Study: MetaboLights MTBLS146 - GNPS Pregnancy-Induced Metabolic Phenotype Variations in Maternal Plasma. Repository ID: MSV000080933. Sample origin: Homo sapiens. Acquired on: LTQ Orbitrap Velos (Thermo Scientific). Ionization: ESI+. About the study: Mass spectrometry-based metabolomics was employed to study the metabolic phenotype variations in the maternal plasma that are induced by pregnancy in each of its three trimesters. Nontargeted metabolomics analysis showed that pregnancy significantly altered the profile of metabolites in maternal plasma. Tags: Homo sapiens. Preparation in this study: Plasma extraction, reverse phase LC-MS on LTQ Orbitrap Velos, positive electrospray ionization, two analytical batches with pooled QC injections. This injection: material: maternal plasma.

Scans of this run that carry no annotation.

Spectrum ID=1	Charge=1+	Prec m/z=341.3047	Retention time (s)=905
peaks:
> 125.169,"16"
> 151.187,"22"
> 173.127,"16"
> 187.125,"24"
> 201.173,"22"
> 215.247,"19"
> 229.255,"16"
> 277.341,"36"
> 309.385,"100"
> 323.372,"30"

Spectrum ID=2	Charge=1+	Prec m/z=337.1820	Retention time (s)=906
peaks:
> 169.072,"16"
> 237.157,"81"
> 239.138,"29"
> 251.143,"36"
> 265.158,"19"
> 283.183,"15"
> 331.263,"100"
> 332.267,"17"
> 333.243,"86"
> 334.249,"16"

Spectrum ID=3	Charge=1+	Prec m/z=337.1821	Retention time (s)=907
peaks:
> 169.043,"17"
> 237.151,"83"
> 239.175,"29"
> 251.175,"37"
> 265.203,"20"
> 283.235,"16"
> 331.266,"100"
> 332.284,"16"
> 333.273,"85"
> 334.277,"16"

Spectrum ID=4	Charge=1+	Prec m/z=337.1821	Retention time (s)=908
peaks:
> 169.071,"18"
> 237.133,"84"
> 239.138,"30"
> 251.166,"36"
> 265.180,"20"
> 329.185,"16"
> 331.261,"100"
> 332.263,"15"
> 333.243,"88"
> 334.251,"16"

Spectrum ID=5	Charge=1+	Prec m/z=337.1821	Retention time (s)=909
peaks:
> 169.079,"15"
> 237.173,"83"
> 239.177,"30"
> 251.182,"34"
> 265.209,"19"
> 283.253,"16"
> 285.258,"16"
> 331.293,"100"
> 332.271,"16"
> 333.278,"82"

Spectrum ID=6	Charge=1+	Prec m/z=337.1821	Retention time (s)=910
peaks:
> 169.038,"16"
> 237.121,"83"
> 239.118,"28"
> 251.137,"34"
> 265.154,"18"
> 283.181,"15"
> 329.208,"15"
> 331.231,"100"
> 332.227,"15"
> 333.221,"84"

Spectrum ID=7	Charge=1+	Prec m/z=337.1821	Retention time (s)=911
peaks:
> 169.063,"17"
> 237.130,"81"
> 239.154,"29"
> 251.160,"35"
> 265.178,"20"
> 283.192,"15"
> 329.226,"15"
> 331.250,"100"
> 333.239,"79"
> 334.218,"15"

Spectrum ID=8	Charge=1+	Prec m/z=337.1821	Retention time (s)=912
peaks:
> 169.090,"17"
> 237.184,"83"
> 239.166,"28"
> 251.179,"36"
> 265.210,"18"
> 283.227,"15"
> 285.259,"16"
> 331.271,"100"
> 332.257,"17"
> 333.283,"81"

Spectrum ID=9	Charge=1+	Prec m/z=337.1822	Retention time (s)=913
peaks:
> 169.044,"17"
> 237.140,"83"
> 239.134,"27"
> 251.153,"35"
> 265.187,"20"
> 283.197,"16"
> 285.200,"15"
> 331.232,"100"
> 332.239,"15"
> 333.230,"78"

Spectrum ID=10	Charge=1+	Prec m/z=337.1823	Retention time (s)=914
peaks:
> 169.050,"16"
> 237.147,"85"
> 239.114,"30"
> 251.164,"35"
> 265.152,"20"
> 283.189,"15"
> 285.198,"15"
> 331.230,"100"
> 332.244,"16"
> 333.225,"80"

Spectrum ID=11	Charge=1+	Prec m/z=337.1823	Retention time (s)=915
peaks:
> 169.110,"16"
> 237.159,"83"
> 239.167,"26"
> 251.186,"35"
> 265.211,"19"
> 329.282,"15"
> 331.268,"100"
> 332.277,"15"
> 333.273,"79"
> 334.256,"15"

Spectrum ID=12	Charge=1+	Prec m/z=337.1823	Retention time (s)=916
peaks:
> 169.055,"16"
> 223.136,"14"
> 237.134,"83"
> 239.143,"28"
> 251.172,"36"
> 265.164,"21"
> 283.237,"16"
> 331.258,"100"
> 332.238,"18"
> 333.242,"76"

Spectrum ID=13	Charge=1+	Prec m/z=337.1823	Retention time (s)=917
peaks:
> 169.064,"18"
> 237.139,"84"
> 239.140,"27"
> 251.164,"38"
> 265.157,"21"
> 283.216,"16"
> 331.254,"100"
> 332.254,"16"
> 333.236,"79"
> 334.239,"15"

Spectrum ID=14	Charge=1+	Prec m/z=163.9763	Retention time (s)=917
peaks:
> 117.988,"16"
> 131.973,"100"
> 133.049,"4"
> 133.975,"44"

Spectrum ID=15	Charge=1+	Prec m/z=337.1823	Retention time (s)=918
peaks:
> 169.076,"16"
> 237.168,"84"
> 239.172,"29"
> 251.180,"37"
> 265.227,"20"
> 283.212,"15"
> 331.270,"100"
> 332.290,"16"
> 333.278,"85"
> 334.278,"15"

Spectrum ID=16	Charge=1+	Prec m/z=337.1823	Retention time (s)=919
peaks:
> 169.077,"17"
> 237.140,"83"
> 239.127,"28"
> 251.183,"35"
> 265.183,"20"
> 283.207,"15"
> 285.228,"15"
> 331.238,"100"
> 332.262,"15"
> 333.252,"77"

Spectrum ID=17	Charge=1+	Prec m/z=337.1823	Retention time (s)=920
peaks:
> 169.034,"16"
> 237.117,"84"
> 239.122,"29"
> 251.134,"37"
> 265.145,"19"
> 283.169,"15"
> 329.228,"17"
> 331.222,"100"
> 332.230,"18"
> 333.224,"77"

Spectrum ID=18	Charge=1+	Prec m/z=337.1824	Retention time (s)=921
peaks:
> 169.135,"16"
> 237.195,"80"
> 239.194,"26"
> 251.187,"34"
> 265.198,"18"
> 283.236,"15"
> 329.283,"14"
> 331.288,"100"
> 332.291,"16"
> 333.281,"76"

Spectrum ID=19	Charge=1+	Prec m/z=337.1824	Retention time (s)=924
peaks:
> 169.080,"15"
> 237.163,"83"
> 239.171,"26"
> 251.177,"36"
> 265.192,"20"
> 283.223,"15"
> 331.265,"100"
> 332.259,"16"
> 333.261,"80"
> 334.245,"14"

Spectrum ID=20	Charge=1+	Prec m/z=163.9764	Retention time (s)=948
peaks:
> 118.021,"18"
> 131.974,"100"
> 133.171,"3"
> 133.988,"45"

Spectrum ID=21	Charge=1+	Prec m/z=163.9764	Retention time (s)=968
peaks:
> 117.949,"16"
> 131.956,"100"
> 133.069,"4"
> 133.947,"49"

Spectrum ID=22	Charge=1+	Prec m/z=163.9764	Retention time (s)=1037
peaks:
> 118.015,"21"
> 131.968,"100"
> 133.100,"3"
> 133.988,"54"

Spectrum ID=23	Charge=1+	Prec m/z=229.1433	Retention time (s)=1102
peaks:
> 111.128,"7"
> 129.104,"34"
> 141.139,"3"
> 147.101,"40"
> 193.163,"12"
> 197.124,"6"
> 211.126,"100"

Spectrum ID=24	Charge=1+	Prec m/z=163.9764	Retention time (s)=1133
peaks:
> 117.978,"21"
> 131.909,"100"
> 133.934,"49"

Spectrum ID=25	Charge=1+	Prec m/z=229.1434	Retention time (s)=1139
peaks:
> 111.108,"7"
> 129.103,"37"
> 141.090,"4"
> 147.125,"40"
> 193.185,"11"
> 197.055,"5"
> 211.194,"100"

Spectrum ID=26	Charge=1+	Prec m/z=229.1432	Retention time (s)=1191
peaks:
> 111.090,"7"
> 129.104,"32"
> 141.099,"3"
> 147.079,"44"
> 193.123,"12"
> 197.036,"4"
> 211.167,"100"
